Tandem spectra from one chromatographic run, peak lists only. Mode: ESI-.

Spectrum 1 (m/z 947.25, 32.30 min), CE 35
m/z, Abund
741.06, 100
742.06, 31
723.10, 14
755.11, 6
724.21, 5
756.10, 2

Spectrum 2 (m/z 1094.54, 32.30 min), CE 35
m/z, Abund
1048.25, 100
1046.25, 1

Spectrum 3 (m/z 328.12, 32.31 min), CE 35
m/z, Abund
310.09, 100
311.08, 22
282.83, 4
284.93, 3
234.11, 2
135.03, 1

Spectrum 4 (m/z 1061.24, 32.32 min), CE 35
m/z, Abund
1013.05, 100
1014.02, 90
1016.29, 62
1015.08, 51
748.34, 48
900.32, 42
1038.55, 33
767.52, 30
949.57, 25
886.33, 21

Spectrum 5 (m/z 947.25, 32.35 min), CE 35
m/z, Abund
741.14, 100
742.08, 33
723.04, 15
755.17, 7
724.16, 4
756.20, 1
738.04, 1

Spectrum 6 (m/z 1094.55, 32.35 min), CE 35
m/z, Abund
1048.30, 100
1047.69, 15
933.35, 7
1046.22, 3
1077.29, 2
915.25, 2

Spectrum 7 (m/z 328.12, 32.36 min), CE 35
m/z, Abund
310.02, 100
311.10, 20
284.70, 4
282.79, 3
233.97, 1
135.06, 1

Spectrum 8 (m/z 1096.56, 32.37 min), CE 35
m/z, Abund
1050.29, 100
1048.27, 68
1049.29, 39
933.44, 5
934.46, 4
1078.26, 2
1077.43, 2
935.28, 1
916.33, 1

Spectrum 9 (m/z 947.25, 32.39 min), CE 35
m/z, Abund
741.03, 100
742.05, 28
723.09, 14
724.17, 6
755.12, 5
737.85, 2
756.24, 1

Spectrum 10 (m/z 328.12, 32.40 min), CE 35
m/z, Abund
310.07, 100
311.04, 18
282.92, 3
284.90, 3
234.00, 1
135.05, 1

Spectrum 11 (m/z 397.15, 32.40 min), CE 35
m/z, Abund
317.13, 100
318.12, 17
350.03, 10
335.07, 5
337.17, 4
299.30, 3
328.00, 3
351.07, 2
257.05, 2
328.90, 2

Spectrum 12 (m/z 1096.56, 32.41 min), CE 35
m/z, Abund
1050.38, 100
1049.46, 36
1048.27, 33
933.37, 7
1077.37, 4
915.35, 3
934.47, 2
1078.30, 2
916.50, 1
1079.31, 1

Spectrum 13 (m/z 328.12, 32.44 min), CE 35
m/z, Abund
310.12, 100
311.07, 22
284.98, 2
282.77, 2
234.14, 2
134.97, 2

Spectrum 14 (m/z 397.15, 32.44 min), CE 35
m/z, Abund
317.16, 100
318.15, 15
350.01, 9
337.13, 4
335.04, 4
328.07, 4
299.22, 3
257.10, 3
328.97, 2
351.02, 2

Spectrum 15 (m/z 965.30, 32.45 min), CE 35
m/z, Abund
741.10, 100
742.11, 30
947.03, 30
723.08, 26
905.14, 19
948.15, 14
903.16, 13
906.10, 11
609.19, 6
724.23, 5

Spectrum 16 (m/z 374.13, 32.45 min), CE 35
m/z, Abund
328.03, 100
341.03, 35
328.83, 8
342.11, 8
330.86, 5
304.98, 3
288.85, 2
329.74, 2

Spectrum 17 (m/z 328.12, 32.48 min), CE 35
m/z, Abund
310.03, 100
310.99, 21
284.84, 2
282.94, 2
134.98, 1
234.07, 1

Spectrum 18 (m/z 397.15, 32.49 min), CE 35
m/z, Abund
317.10, 100
318.13, 17
349.98, 10
335.06, 5
337.22, 5
327.98, 3
257.18, 3
299.25, 2
328.98, 2
351.11, 2

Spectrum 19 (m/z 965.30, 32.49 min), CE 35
m/z, Abund
741.04, 100
742.12, 30
947.17, 21
723.08, 20
905.13, 18
903.16, 11
918.11, 9
948.09, 9
906.06, 7
724.15, 7

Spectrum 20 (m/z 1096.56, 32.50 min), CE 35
m/z, Abund
1050.25, 100
1049.41, 15
1048.23, 11
933.40, 3
1077.24, 1
888.26, 1

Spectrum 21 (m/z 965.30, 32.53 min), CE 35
m/z, Abund
741.09, 100
947.09, 32
742.20, 32
905.12, 23
722.99, 21
918.27, 10
948.06, 9
903.10, 9
609.04, 7
906.16, 6

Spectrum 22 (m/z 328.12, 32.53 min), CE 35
m/z, Abund
310.07, 100
311.10, 20
282.95, 4
284.93, 4
134.94, 2
234.06, 1

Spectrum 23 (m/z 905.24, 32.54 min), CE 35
m/z, Abund
741.11, 100
742.18, 30
861.07, 22
723.04, 13
862.13, 7
724.12, 5
887.05, 2
836.35, 2
858.48, 1

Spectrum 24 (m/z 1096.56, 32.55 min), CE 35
m/z, Abund
1050.17, 100
1048.31, 11
933.34, 1

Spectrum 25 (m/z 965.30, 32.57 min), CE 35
m/z, Abund
741.13, 100
742.07, 34
947.10, 23
905.16, 22
723.04, 21
948.13, 14
903.09, 14
918.29, 12
906.21, 11
904.17, 5

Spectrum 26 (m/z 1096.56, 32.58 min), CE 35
m/z, Abund
1050.41, 100
1048.26, 18
1049.54, 16
918.40, 2

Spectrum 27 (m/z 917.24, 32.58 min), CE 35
m/z, Abund
741.05, 100
742.15, 30
723.09, 16
755.09, 7
724.17, 4
756.07, 2

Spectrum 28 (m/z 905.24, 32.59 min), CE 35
m/z, Abund
741.05, 100
742.09, 27
861.08, 17
723.13, 13
862.12, 10
834.89, 2
724.07, 2
857.29, 2
885.20, 1
860.28, 1

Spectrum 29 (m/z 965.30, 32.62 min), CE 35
m/z, Abund
741.05, 100
742.09, 34
947.22, 26
905.13, 18
723.07, 17
903.04, 14
948.16, 11
906.18, 10
918.31, 9
904.23, 8

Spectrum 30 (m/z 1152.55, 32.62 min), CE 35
m/z, Abund
1106.26, 100

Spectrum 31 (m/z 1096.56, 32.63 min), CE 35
m/z, Abund
1050.29, 100
1049.68, 19
1048.32, 10

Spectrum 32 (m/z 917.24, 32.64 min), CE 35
m/z, Abund
741.08, 100
742.09, 30
723.11, 14
755.24, 7
724.20, 3
756.22, 1
871.46, 1

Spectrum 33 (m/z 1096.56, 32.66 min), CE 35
m/z, Abund
1050.41, 100
1049.74, 9
1048.32, 3

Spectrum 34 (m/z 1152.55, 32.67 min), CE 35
m/z, Abund
1106.18, 100
1104.27, 1

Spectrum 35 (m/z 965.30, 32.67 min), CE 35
m/z, Abund
741.08, 100
742.24, 32
947.16, 26
723.06, 18
905.06, 16
948.22, 15
903.13, 11
906.14, 9
608.97, 6
301.03, 6

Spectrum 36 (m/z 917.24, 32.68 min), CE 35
m/z, Abund
741.01, 100
742.06, 32
723.09, 16
755.07, 7
724.14, 7
756.18, 7

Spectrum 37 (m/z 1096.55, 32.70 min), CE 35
m/z, Abund
1050.29, 100

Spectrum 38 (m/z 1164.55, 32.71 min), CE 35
m/z, Abund
1118.12, 100
1050.24, 2
1116.21, 2
1072.29, 1

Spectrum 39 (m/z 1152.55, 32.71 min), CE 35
m/z, Abund
1106.25, 100
1104.24, 7
1114.46, 1
1050.44, 1

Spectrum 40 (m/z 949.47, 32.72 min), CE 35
m/z, Abund
787.37, 100
788.34, 36
751.30, 22
931.31, 14
752.41, 11
741.11, 11
769.31, 11
913.32, 8
932.32, 7
607.40, 6

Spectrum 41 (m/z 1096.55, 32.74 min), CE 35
m/z, Abund
1050.21, 100

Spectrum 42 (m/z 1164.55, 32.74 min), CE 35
m/z, Abund
1118.13, 100
1050.26, 2

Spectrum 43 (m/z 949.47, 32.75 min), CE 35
m/z, Abund
787.38, 100
788.33, 39
751.29, 25
931.35, 19
769.31, 9
752.40, 9
607.26, 8
932.34, 7
741.09, 5
913.29, 5

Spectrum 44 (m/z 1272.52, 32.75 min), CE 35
m/z, Abund
1050.28, 100
1051.29, 35
1052.23, 10
888.30, 8
918.35, 8
889.27, 3
919.38, 2

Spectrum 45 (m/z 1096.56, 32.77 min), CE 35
m/z, Abund
1050.36, 100

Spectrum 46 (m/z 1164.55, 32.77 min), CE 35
m/z, Abund
1118.25, 100
1117.60, 9
1050.28, 2
1072.27, 1
1116.22, 1

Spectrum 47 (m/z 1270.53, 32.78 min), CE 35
m/z, Abund
1050.25, 100
888.26, 11
918.27, 11
1051.17, 3
690.17, 1
1222.06, 1

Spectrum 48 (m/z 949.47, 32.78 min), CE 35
m/z, Abund
787.38, 100
788.38, 40
751.34, 28
931.27, 19
769.28, 12
607.39, 11
752.36, 9
932.43, 7
913.27, 6
741.24, 4

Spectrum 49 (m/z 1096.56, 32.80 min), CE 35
m/z, Abund
1050.26, 100

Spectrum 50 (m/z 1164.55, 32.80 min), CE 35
m/z, Abund
1118.10, 100
1050.31, 2
1116.27, 1
1072.38, 1

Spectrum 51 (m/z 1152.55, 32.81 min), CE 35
m/z, Abund
1106.23, 100
1104.25, 2

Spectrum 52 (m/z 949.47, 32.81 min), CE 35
m/z, Abund
787.30, 100
788.30, 39
751.26, 28
931.33, 18
769.37, 11
607.35, 9
752.39, 9
932.31, 8
913.22, 7
770.46, 5

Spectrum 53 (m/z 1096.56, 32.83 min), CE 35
m/z, Abund
1050.30, 100

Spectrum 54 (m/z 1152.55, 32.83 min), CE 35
m/z, Abund
1106.26, 100

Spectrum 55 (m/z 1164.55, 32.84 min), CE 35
m/z, Abund
1118.14, 100
1050.34, 2
1072.27, 1
1116.26, 1

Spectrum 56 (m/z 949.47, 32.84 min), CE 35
m/z, Abund
787.33, 100
788.32, 43
751.29, 26
931.31, 20
769.26, 10
932.30, 10
752.31, 10
607.20, 8
913.19, 8
625.31, 4

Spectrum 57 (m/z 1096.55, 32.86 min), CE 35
m/z, Abund
1050.31, 100

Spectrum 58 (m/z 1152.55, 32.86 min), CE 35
m/z, Abund
1106.24, 100

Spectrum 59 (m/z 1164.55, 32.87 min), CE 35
m/z, Abund
1118.14, 100
1050.24, 2
1072.27, 2
1116.22, 1

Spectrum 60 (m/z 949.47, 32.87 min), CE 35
m/z, Abund
787.30, 100
788.36, 37
751.30, 28
931.32, 16
752.37, 12
769.32, 11
607.22, 8
932.47, 8
913.29, 7
625.42, 3

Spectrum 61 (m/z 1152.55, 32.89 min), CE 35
m/z, Abund
1106.26, 100

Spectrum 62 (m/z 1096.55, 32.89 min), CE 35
m/z, Abund
1050.32, 100
1048.36, 1

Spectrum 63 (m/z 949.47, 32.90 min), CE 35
m/z, Abund
787.29, 100
788.32, 33
751.23, 26
931.36, 17
769.38, 9
752.36, 9
932.40, 8
607.36, 7
913.28, 6
625.39, 4

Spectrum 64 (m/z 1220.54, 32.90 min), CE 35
m/z, Abund
1174.13, 100
1106.40, 2
1085.47, 2

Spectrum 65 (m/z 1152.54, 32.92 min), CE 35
m/z, Abund
1106.28, 100

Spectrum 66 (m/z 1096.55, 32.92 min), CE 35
m/z, Abund
1050.24, 100
1048.42, 1

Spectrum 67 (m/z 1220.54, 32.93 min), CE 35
m/z, Abund
1174.12, 100
1085.38, 3
1106.28, 3
1128.38, 1
1055.32, 1

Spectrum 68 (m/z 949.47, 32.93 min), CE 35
m/z, Abund
787.34, 100
788.39, 38
751.29, 29
931.37, 23
769.23, 11
752.26, 9
607.27, 9
913.24, 7
741.16, 7
932.41, 6

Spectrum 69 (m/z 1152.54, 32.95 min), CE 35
m/z, Abund
1106.29, 100

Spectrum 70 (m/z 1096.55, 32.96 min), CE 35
m/z, Abund
1050.27, 100
1048.25, 1

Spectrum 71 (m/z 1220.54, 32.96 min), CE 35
m/z, Abund
1174.11, 100
1085.38, 4
1106.23, 3
1055.40, 2
1086.40, 2
1084.51, 1
1128.32, 1

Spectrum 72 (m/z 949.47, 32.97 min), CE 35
m/z, Abund
787.33, 100
788.33, 35
751.18, 22
931.37, 14
741.08, 12
769.29, 11
752.25, 8
607.47, 6
932.44, 6
913.29, 5

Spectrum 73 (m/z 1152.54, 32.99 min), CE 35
m/z, Abund
1106.23, 100

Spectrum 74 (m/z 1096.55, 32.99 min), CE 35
m/z, Abund
1050.29, 100
1048.27, 3
933.35, 2
934.32, 1

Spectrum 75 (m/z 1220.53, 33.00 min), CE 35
m/z, Abund
1174.16, 100
1085.41, 7
1106.20, 3
1055.35, 2
1084.54, 2
1128.38, 2
1086.54, 1
1172.23, 1

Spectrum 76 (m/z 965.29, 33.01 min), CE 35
m/z, Abund
741.13, 100
947.04, 24
742.12, 23
905.18, 19
723.10, 17
948.26, 11
903.12, 9
904.36, 9
906.15, 9
300.99, 6

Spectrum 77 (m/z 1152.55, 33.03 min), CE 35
m/z, Abund
1106.22, 100

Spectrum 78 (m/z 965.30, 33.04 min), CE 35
m/z, Abund
741.07, 100
742.08, 37
947.10, 27
723.07, 24
905.21, 21
948.14, 16
903.12, 15
906.14, 9
724.04, 7
904.34, 7

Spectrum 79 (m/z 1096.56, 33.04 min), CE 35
m/z, Abund
1050.29, 100
1049.58, 9
1048.27, 6
933.49, 3
1077.42, 1
935.29, 1

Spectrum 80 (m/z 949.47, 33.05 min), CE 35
m/z, Abund
787.30, 100
788.38, 34
751.29, 25
931.30, 22
752.36, 13
769.42, 11
741.12, 11
932.43, 10
607.40, 8
913.27, 7

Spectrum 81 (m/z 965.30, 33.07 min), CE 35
m/z, Abund
741.10, 100
742.11, 31
947.12, 26
723.03, 23
905.20, 22
948.16, 11
903.16, 11
906.30, 9
904.33, 8
609.02, 7

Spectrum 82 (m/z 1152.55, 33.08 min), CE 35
m/z, Abund
1106.25, 100
1104.83, 1

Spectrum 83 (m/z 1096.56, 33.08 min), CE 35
m/z, Abund
1050.42, 100
1049.77, 34
1048.26, 10
933.38, 3
934.30, 2
1077.17, 1

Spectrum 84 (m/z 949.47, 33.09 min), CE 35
m/z, Abund
787.37, 100
788.32, 38
751.27, 29
931.23, 16
741.10, 15
752.21, 13
769.29, 11
932.28, 7
607.41, 7
742.18, 7

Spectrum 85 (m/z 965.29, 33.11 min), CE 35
m/z, Abund
741.12, 100
742.12, 34
947.12, 26
723.03, 22
905.16, 19
903.15, 14
948.18, 13
904.39, 9
906.10, 8
609.12, 8

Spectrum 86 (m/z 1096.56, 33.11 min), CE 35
m/z, Abund
1050.29, 100
1049.55, 21
1048.34, 17
935.43, 2
933.37, 1
934.37, 1

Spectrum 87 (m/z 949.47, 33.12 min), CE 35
m/z, Abund
787.30, 100
788.44, 43
751.29, 24
741.10, 16
752.37, 13
931.47, 13
769.37, 9
913.40, 8
932.37, 7
607.27, 7

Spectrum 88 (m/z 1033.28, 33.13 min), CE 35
m/z, Abund
987.15, 100
971.09, 21
949.20, 17
985.35, 14
870.15, 5
971.90, 5
968.99, 5
787.98, 5
812.54, 5
919.33, 5

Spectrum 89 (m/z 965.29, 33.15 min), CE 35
m/z, Abund
741.06, 100
742.06, 32
947.14, 26
905.16, 20
723.10, 19
903.16, 10
948.25, 10
906.14, 8
724.19, 8
904.23, 7

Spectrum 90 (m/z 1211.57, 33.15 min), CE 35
m/z, Abund
1049.39, 100
1050.31, 52
887.28, 10
917.27, 10
1079.31, 6
987.09, 6
918.41, 5
888.39, 5
755.34, 3
1080.41, 3

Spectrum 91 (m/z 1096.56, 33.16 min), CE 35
m/z, Abund
1050.25, 100
1048.30, 12
1049.26, 12
935.48, 1

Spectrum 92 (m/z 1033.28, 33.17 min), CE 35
m/z, Abund
987.22, 100
949.45, 26
984.87, 22
971.07, 22
986.53, 21
811.32, 13
950.24, 13
805.87, 11
985.89, 11
806.88, 10

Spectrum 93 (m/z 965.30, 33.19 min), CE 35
m/z, Abund
741.02, 100
742.18, 31
947.09, 25
723.09, 21
905.12, 19
903.04, 10
948.19, 10
906.23, 8
904.13, 6
724.21, 6

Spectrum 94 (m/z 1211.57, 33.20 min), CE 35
m/z, Abund
1049.30, 100
1050.43, 51
887.31, 11
917.32, 8
888.33, 6
918.38, 5
1079.32, 5
987.10, 4
755.35, 3
1080.31, 3

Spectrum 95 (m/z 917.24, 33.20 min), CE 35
m/z, Abund
741.07, 100
742.06, 29
723.11, 17
755.09, 6
724.06, 4
756.20, 2

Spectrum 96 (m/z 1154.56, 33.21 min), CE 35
m/z, Abund
1108.38, 100
1107.63, 24
1106.34, 13
1048.26, 8
1105.71, 2

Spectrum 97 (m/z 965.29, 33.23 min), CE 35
m/z, Abund
741.12, 100
742.14, 29
947.08, 26
905.18, 23
723.00, 19
903.13, 12
948.09, 8
906.25, 7
724.06, 7
609.12, 7

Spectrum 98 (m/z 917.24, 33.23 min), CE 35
m/z, Abund
741.07, 100
742.04, 32
723.11, 15
755.09, 6
724.08, 5
756.08, 2

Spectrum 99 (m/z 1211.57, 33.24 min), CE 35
m/z, Abund
1049.42, 100
1050.44, 50
887.36, 11
917.28, 8
1079.34, 6
888.44, 5
918.42, 4
755.31, 4
987.17, 3
1080.33, 2

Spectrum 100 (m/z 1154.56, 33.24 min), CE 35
m/z, Abund
1108.32, 100
1107.60, 11
1106.28, 9
1048.23, 8
